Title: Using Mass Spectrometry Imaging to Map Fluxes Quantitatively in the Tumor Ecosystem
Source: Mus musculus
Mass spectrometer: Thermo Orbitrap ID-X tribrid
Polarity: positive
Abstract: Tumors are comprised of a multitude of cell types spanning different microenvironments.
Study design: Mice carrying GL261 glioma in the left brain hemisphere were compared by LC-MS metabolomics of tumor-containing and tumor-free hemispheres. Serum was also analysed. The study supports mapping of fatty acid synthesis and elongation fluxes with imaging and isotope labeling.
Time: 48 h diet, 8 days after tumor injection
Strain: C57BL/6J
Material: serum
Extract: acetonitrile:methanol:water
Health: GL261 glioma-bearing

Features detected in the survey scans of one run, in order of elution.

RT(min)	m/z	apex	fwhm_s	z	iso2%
5.13	253.116	7.3e4	10	-	-
5.13	139.027	7.1e4	23	-	-
5.13	199.180	6.5e4	46	-	-
5.13	250.119	5.9e4	21	-	-
5.13	108.068	4.9e4	17	-	-
5.13	320.160	3.9e4	12	-	-
5.13	211.133	3.6e4	48	-	-
5.13	434.238	3.2e4	12	-	-
5.16	104.037	1.7e5	21	-	-
5.16	247.129	1.5e5	10	-	-
5.16	249.135	1.4e5	8	-	-
5.16	195.123	1.4e5	13	-	-
5.16	203.139	1.4e5	10	-	-
5.16	71.062	1.0e5	12	-	-
5.16	368.179	8.1e4	10	-	-
5.16	172.133	7.9e4	59	-	-
5.16	106.086	7.7e4	27	-	-
5.16	251.185	7.5e4	17	-	-
5.16	166.107	6.8e4	21	-	-
5.16	107.060	6.6e4	21	-	-
5.16	532.384	6.3e4	15	-	-
5.16	213.123	6.0e4	12	-	-
5.16	167.107	5.8e4	15	-	-
5.16	616.177	5.7e4	15	-	-
5.16	422.239	5.6e4	17	-	-
5.16	160.034	5.5e4	15	-	-
5.16	404.228	5.4e4	8	-	-
5.20	70.067	1.4e5	10	-	-
5.20	70.067	7.2e4	12	-	-
5.23	127.073	1.3e5	21	-	-
5.23	123.964	1.2e5	38	-	-
5.23	343.161	1.1e5	6	-	-
5.23	82.065	1.0e5	46	-	-
5.23	103.956	1.0e5	34	-	-
5.23	128.071	9.2e4	51	-	-
5.23	98.984	8.6e4	6	-	-
5.23	231.170	8.1e4	9	-	-
5.23	778.517	7.7e4	15	-	-
5.23	151.096	6.7e4	27	-	-
5.23	214.180	6.1e4	15	-	-
